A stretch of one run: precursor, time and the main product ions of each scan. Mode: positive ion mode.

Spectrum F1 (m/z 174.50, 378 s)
91.055 : 16.5
115.055 : 44.7
117.058 : 28.7
118.065 : 100.0
142.066 : 16.1
143.073 : 54.7
144.081 : 41.7
146.060 : 98.9
147.063 : 14.2
170.061 : 19.1

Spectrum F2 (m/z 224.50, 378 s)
115.054 : 25.5
117.058 : 25.1
118.064 : 74.7
132.080 : 27.8
143.072 : 33.3
144.079 : 43.0
146.059 : 100.0
159.091 : 22.6
188.069 : 58.6
189.073 : 26.6

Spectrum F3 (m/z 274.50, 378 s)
89.059 : 15.7
133.085 : 24.8
149.023 : 100.0
150.025 : 14.6
205.088 : 7.9
207.122 : 11.0
239.150 : 48.5
253.130 : 22.7
261.130 : 48.9
265.035 : 11.4

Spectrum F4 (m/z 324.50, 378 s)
175.094 : 47.7
188.068 : 43.5
249.059 : 55.5
263.145 : 54.0
265.033 : 100.0
304.170 : 51.1
305.062 : 94.9
305.144 : 42.7
317.108 : 45.9
321.152 : 50.8

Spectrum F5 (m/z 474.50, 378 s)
147.065 : 29.3
221.085 : 42.3
249.061 : 100.0
265.036 : 88.5
281.011 : 38.2
341.017 : 66.0
429.090 : 45.7
445.122 : 56.0
451.201 : 35.7
453.176 : 30.7

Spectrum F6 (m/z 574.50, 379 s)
265.033 : 43.5
281.005 : 100.0
551.062 : 33.1
555.197 : 37.4
557.214 : 31.3
558.279 : 36.4
559.257 : 75.9
561.255 : 45.5
569.277 : 59.7
571.290 : 27.7

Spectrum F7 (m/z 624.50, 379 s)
265.033 : 20.3
281.009 : 22.8
281.047 : 20.3
355.069 : 65.0
356.067 : 22.2
610.182 : 100.0
611.174 : 68.0
612.188 : 42.7
615.176 : 16.9
617.405 : 21.9

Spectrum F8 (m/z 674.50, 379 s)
249.061 : 83.6
265.037 : 82.2
281.007 : 100.0
429.084 : 93.3
431.087 : 72.1
475.123 : 77.3
491.105 : 95.3
655.356 : 74.9
658.426 : 71.6
659.432 : 45.3

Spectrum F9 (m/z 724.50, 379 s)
265.038 : 75.3
281.013 : 97.0
565.042 : 42.7
701.214 : 80.0
702.217 : 50.9
703.213 : 47.5
707.318 : 44.6
715.288 : 37.7
716.299 : 48.0
717.179 : 100.0

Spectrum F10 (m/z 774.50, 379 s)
265.036 : 48.6
281.012 : 100.0
565.043 : 51.8
717.177 : 52.7
750.448 : 45.2
758.226 : 83.5
759.213 : 67.3
759.376 : 70.4
761.205 : 46.7
766.429 : 47.1

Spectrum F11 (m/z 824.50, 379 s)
243.053 : 62.5
265.033 : 42.4
281.005 : 100.0
565.034 : 39.6
733.141 : 41.0
809.074 : 43.4
812.462 : 32.8
814.050 : 37.0
820.459 : 33.2
821.772 : 37.2

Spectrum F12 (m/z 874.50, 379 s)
243.050 : 76.3
265.035 : 62.8
281.000 : 46.0
282.010 : 36.0
565.040 : 40.6
567.002 : 30.6
861.403 : 100.0
863.310 : 30.0
870.397 : 45.5
872.376 : 40.2

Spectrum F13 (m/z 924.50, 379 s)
281.009 : 100.0
283.014 : 27.1
565.045 : 28.2
718.189 : 48.4
735.136 : 30.2
906.242 : 44.3
908.229 : 29.3
910.008 : 31.7
916.397 : 33.6
917.228 : 38.2

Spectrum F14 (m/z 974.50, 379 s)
281.011 : 100.0
283.009 : 42.5
549.051 : 40.2
567.036 : 34.1
717.190 : 50.7
734.135 : 36.7
953.575 : 44.4
959.095 : 44.3
966.337 : 67.3
971.961 : 33.5

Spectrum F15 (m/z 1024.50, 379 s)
281.006 : 100.0
1001.983 : 49.4
1002.224 : 44.4
1005.334 : 58.2
1010.054 : 99.3
1010.968 : 55.3
1015.943 : 49.8
1017.170 : 72.4
1019.196 : 49.8
1024.485 : 58.9

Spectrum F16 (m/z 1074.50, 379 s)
281.009 : 80.5
717.183 : 62.1
1041.674 : 59.4
1051.958 : 65.0
1054.362 : 49.8
1055.275 : 59.8
1056.904 : 39.9
1060.497 : 39.9
1063.231 : 40.0
1064.170 : 100.0

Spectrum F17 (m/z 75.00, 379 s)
53.002 : 9.7
59.050 : 100.0
60.046 : 10.2
61.029 : 8.7
69.046 : 9.0

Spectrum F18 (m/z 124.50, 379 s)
58.066 : 42.4
59.049 : 37.3
65.039 : 26.2
77.039 : 19.9
91.053 : 37.9
93.058 : 14.4
109.008 : 13.1
115.054 : 21.7
117.059 : 30.6
118.085 : 100.0

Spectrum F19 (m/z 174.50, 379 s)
115.055 : 38.7
117.059 : 32.3
118.065 : 96.2
119.069 : 15.6
142.066 : 25.3
143.073 : 55.0
144.080 : 37.8
146.060 : 100.0
147.062 : 15.7
170.060 : 22.3

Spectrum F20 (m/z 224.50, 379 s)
117.059 : 23.1
118.064 : 99.9
132.080 : 28.4
143.072 : 40.9
144.079 : 43.7
146.059 : 100.0
159.091 : 23.7
170.060 : 19.3
188.069 : 58.3
189.073 : 24.5

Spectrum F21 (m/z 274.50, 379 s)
89.059 : 21.0
133.085 : 28.2
149.022 : 100.0
150.025 : 10.8
207.120 : 9.8
239.149 : 63.4
240.151 : 10.6
253.128 : 33.1
261.130 : 60.7
265.035 : 13.5

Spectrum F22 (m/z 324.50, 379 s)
87.041 : 49.5
175.094 : 52.1
249.057 : 63.1
263.150 : 66.1
265.033 : 93.1
304.161 : 41.0
305.061 : 100.0
317.108 : 51.8
319.126 : 68.8
321.141 : 85.8

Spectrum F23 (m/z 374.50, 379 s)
149.022 : 62.8
188.069 : 100.0
205.097 : 56.6
265.034 : 42.9
267.000 : 62.3
351.146 : 27.0
355.070 : 90.8
356.074 : 29.0
357.070 : 28.9
371.103 : 45.6

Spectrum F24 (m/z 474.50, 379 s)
221.084 : 43.5
249.062 : 89.8
265.036 : 100.0
281.010 : 42.8
341.019 : 84.2
429.085 : 82.4
445.118 : 91.1
451.195 : 60.6
453.176 : 45.8
467.177 : 71.6

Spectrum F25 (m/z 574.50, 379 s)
265.032 : 78.7
281.007 : 75.7
550.294 : 43.4
551.044 : 31.2
551.154 : 32.3
553.206 : 29.0
559.265 : 62.9
561.262 : 100.0
565.039 : 45.1
569.283 : 57.8

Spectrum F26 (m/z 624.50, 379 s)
221.085 : 20.9
265.036 : 16.1
281.009 : 19.8
355.068 : 56.8
356.070 : 18.8
357.066 : 17.0
610.183 : 100.0
611.182 : 63.1
612.175 : 37.4
613.193 : 31.9

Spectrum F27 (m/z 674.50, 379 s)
205.094 : 70.0
249.058 : 93.1
265.036 : 81.4
281.005 : 83.7
429.092 : 86.8
475.126 : 73.9
654.375 : 63.9
655.369 : 66.4
658.420 : 100.0
665.223 : 95.4

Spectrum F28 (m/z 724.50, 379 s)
265.035 : 88.1
281.013 : 100.0
507.076 : 43.5
565.037 : 41.3
701.204 : 62.4
701.252 : 51.1
705.119 : 43.8
710.331 : 53.6
717.195 : 44.5
719.325 : 52.0

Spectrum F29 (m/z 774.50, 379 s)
243.052 : 48.3
265.034 : 58.9
281.006 : 100.0
549.075 : 52.7
701.200 : 52.9
750.437 : 54.6
751.454 : 42.3
758.229 : 81.5
759.350 : 74.6
767.428 : 49.9

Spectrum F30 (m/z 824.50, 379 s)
265.033 : 40.2
281.012 : 100.0
549.068 : 26.0
565.039 : 35.1
581.022 : 44.6
696.196 : 25.8
717.183 : 52.8
809.062 : 31.3
812.532 : 27.9
820.420 : 33.4

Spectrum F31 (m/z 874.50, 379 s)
243.049 : 61.1
281.006 : 100.0
283.001 : 31.2
549.065 : 59.5
849.074 : 59.4
860.413 : 30.0
861.404 : 34.7
868.417 : 34.8
869.374 : 47.5
870.364 : 29.9

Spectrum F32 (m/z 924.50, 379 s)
281.012 : 100.0
581.014 : 37.2
735.096 : 37.3
903.146 : 46.3
909.265 : 38.9
911.041 : 46.5
913.539 : 46.6
915.282 : 36.3
916.925 : 36.3
922.139 : 46.8

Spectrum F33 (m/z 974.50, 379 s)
265.031 : 35.6
281.011 : 100.0
701.184 : 58.1
923.006 : 66.6
952.856 : 28.9
953.030 : 33.9
960.961 : 58.3
966.685 : 29.0
969.972 : 29.3
970.839 : 36.7

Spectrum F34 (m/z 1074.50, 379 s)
243.048 : 39.0
265.033 : 68.9
281.006 : 100.0
1043.800 : 42.5
1052.471 : 46.1
1053.527 : 42.5
1056.821 : 64.1
1056.982 : 46.0
1058.916 : 57.0
1066.710 : 57.2

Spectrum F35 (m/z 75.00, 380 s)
53.002 : 13.9
59.050 : 100.0
60.046 : 10.3
61.029 : 6.3
69.045 : 13.4

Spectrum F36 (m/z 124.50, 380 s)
58.066 : 57.8
59.050 : 50.3
59.073 : 14.2
61.030 : 14.5
65.039 : 33.3
91.055 : 29.4
93.063 : 14.0
115.054 : 22.8
117.059 : 22.4
118.085 : 100.0

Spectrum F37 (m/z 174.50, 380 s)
91.054 : 16.2
115.055 : 41.7
117.060 : 33.3
118.065 : 100.0
142.065 : 18.6
143.074 : 57.3
144.081 : 35.4
146.061 : 94.2
147.064 : 16.3
170.061 : 16.6

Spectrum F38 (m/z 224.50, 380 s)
115.054 : 26.7
117.059 : 26.0
118.064 : 73.9
132.080 : 28.1
143.073 : 41.0
144.080 : 46.6
146.059 : 100.0
147.064 : 48.6
159.091 : 21.4
188.070 : 61.8

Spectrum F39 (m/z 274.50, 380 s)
89.059 : 23.4
103.038 : 11.6
133.085 : 22.8
149.023 : 100.0
150.025 : 12.8
207.121 : 9.4
239.147 : 48.6
253.127 : 23.6
261.130 : 43.3
265.035 : 9.4

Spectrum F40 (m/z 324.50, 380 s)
175.092 : 41.4
249.057 : 76.2
263.148 : 64.0
265.033 : 100.0
281.015 : 39.8
303.137 : 55.4
304.172 : 34.0
305.060 : 83.0
317.112 : 40.4
321.151 : 61.4

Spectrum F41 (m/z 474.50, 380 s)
249.061 : 63.1
265.034 : 53.4
281.011 : 40.7
341.017 : 54.5
429.085 : 55.3
445.121 : 100.0
446.122 : 43.0
447.120 : 31.3
451.200 : 50.2
453.159 : 38.9

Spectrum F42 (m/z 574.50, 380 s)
221.085 : 37.8
265.036 : 100.0
281.011 : 86.2
555.211 : 41.5
556.214 : 40.2
558.280 : 81.0
559.267 : 95.5
561.268 : 68.0
571.315 : 35.5
572.288 : 40.8

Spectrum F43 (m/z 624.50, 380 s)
221.086 : 19.8
265.039 : 24.3
281.011 : 28.5
355.070 : 61.7
609.195 : 33.9
610.184 : 100.0
611.179 : 74.1
612.188 : 43.9
613.196 : 34.6
615.214 : 29.1

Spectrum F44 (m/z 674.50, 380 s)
265.036 : 100.0
281.013 : 71.2
341.022 : 59.4
469.116 : 56.3
475.140 : 65.6
655.354 : 66.7
656.354 : 45.5
658.422 : 66.8
662.218 : 45.7
665.241 : 72.0

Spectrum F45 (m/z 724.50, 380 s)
265.035 : 65.3
281.009 : 66.1
702.209 : 37.6
714.362 : 43.1
715.291 : 46.6
716.319 : 64.2
716.831 : 100.0
717.188 : 67.6
717.326 : 56.9
719.179 : 46.8

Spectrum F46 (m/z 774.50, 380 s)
265.032 : 46.3
281.008 : 100.0
565.049 : 52.0
701.197 : 52.3
750.444 : 61.7
756.884 : 50.7
758.214 : 60.1
759.224 : 93.1
759.820 : 47.1
760.210 : 69.5

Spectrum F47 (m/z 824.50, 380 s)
243.057 : 26.6
265.036 : 33.8
281.011 : 100.0
549.058 : 28.4
565.029 : 33.5
717.184 : 31.0
809.094 : 26.1
811.794 : 36.5
814.405 : 31.1
820.322 : 27.9

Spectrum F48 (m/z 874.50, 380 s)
243.053 : 59.3
265.036 : 58.3
281.014 : 100.0
565.047 : 46.0
717.175 : 75.3
864.512 : 50.6
865.042 : 54.0
866.076 : 56.9
870.410 : 95.3
870.808 : 50.8

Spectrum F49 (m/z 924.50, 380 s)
281.012 : 100.0
565.033 : 39.4
581.016 : 39.9
904.479 : 35.6
907.254 : 39.9
908.289 : 44.0
909.029 : 35.7
914.423 : 39.7
922.018 : 88.6
922.267 : 35.9

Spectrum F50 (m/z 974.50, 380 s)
243.062 : 66.7
281.010 : 100.0
549.070 : 87.1
581.024 : 62.5
701.225 : 54.1
733.175 : 59.9
953.021 : 56.9
958.487 : 57.1
958.960 : 91.4
964.859 : 98.1

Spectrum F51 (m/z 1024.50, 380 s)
281.009 : 100.0
817.086 : 49.8
1001.204 : 46.0
1003.933 : 61.3
1005.419 : 92.0
1008.919 : 49.3
1010.427 : 67.7
1014.914 : 55.5
1018.501 : 55.6
1020.562 : 49.4

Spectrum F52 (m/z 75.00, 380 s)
53.001 : 5.7
56.047 : 5.6
59.049 : 100.0
60.045 : 12.9
61.038 : 11.4
65.037 : 4.1
69.046 : 9.5

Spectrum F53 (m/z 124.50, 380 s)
58.065 : 69.5
59.048 : 54.4
59.071 : 32.4
65.037 : 39.3
77.037 : 17.9
91.052 : 39.7
115.055 : 25.0
117.059 : 45.9
118.065 : 50.9
118.085 : 100.0

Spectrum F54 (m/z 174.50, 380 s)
91.055 : 18.6
115.055 : 39.8
117.060 : 30.8
118.065 : 100.0
119.069 : 13.2
142.066 : 22.0
143.073 : 53.8
144.080 : 42.2
146.060 : 94.6
170.061 : 20.2

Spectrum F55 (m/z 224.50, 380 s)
115.053 : 22.9
117.057 : 23.4
118.063 : 69.4
132.079 : 26.4
143.071 : 27.2
144.079 : 54.3
146.058 : 100.0
147.061 : 53.5
188.069 : 61.7
189.073 : 29.2

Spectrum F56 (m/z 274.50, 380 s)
89.059 : 20.9
103.037 : 11.8
133.084 : 26.0
149.022 : 100.0
150.024 : 10.5
207.121 : 9.0
239.148 : 54.3
253.127 : 31.0
261.131 : 54.4
265.036 : 11.7

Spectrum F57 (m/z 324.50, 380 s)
87.043 : 41.5
175.095 : 47.7
249.062 : 70.4
263.151 : 62.7
265.038 : 79.7
281.010 : 48.2
303.142 : 89.6
304.174 : 41.2
305.067 : 100.0
321.150 : 83.1

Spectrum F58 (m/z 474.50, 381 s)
249.057 : 100.0
265.033 : 94.7
341.016 : 86.8
429.088 : 62.5
445.115 : 74.4
451.202 : 69.9
453.172 : 62.8
464.204 : 57.3
465.190 : 51.1
467.181 : 88.7

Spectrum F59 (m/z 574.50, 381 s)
265.036 : 61.0
281.012 : 100.0
557.247 : 29.7
558.260 : 54.7
559.266 : 58.7
561.267 : 64.0
562.273 : 36.8
569.284 : 63.2
571.230 : 33.3
571.305 : 34.4

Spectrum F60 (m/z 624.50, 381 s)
265.036 : 16.8
355.070 : 50.5
356.072 : 19.8
357.070 : 16.2
602.316 : 22.9
610.184 : 100.0
611.187 : 71.7
612.185 : 48.7
613.198 : 13.9
617.401 : 13.5

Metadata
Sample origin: Homo sapiens
Instrument: TripleTOF 5600+
Sample: clinical group: NASH without carcinoma; method: SWATH positive mode; material: serum
Dataset: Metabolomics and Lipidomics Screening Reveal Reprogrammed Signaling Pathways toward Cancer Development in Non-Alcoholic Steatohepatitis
